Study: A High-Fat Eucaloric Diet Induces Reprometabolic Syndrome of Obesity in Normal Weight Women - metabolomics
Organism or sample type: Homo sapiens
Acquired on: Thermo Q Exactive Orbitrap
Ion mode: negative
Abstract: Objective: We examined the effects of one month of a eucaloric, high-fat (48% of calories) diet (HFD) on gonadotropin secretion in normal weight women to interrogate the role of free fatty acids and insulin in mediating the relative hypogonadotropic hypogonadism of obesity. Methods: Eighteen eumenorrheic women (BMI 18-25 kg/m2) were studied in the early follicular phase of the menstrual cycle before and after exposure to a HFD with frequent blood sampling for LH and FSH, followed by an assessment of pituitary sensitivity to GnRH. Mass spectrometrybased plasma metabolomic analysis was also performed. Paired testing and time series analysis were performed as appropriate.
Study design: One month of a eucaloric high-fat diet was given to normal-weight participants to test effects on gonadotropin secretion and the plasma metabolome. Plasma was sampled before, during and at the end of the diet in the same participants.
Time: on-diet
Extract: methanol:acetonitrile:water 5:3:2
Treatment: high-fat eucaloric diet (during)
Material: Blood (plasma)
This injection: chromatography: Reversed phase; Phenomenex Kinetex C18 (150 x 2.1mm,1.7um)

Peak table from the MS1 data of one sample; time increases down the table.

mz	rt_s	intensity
155.009	291	1.0e4
128.979	291	9.7e3
198.051	291	1.2e4
182.988	291	9.8e3
115.002	292	1.8e4
183.077	292	1.1e4
116.971	292	1.1e4
195.939	292	1.3e4
200.067	292	1.1e4
158.045	292	1.1e4
134.071	293	1.2e4
141.988	293	1.1e4
188.939	293	1.1e4
360.879	293	9.8e3
218.950	295	1.3e4
89.034	295	1.2e4
161.011	296	1.2e4
160.061	296	1.1e4
256.959	296	9.5e3
332.884	297	1.0e4
184.036	297	9.5e3
124.002	298	1.3e4
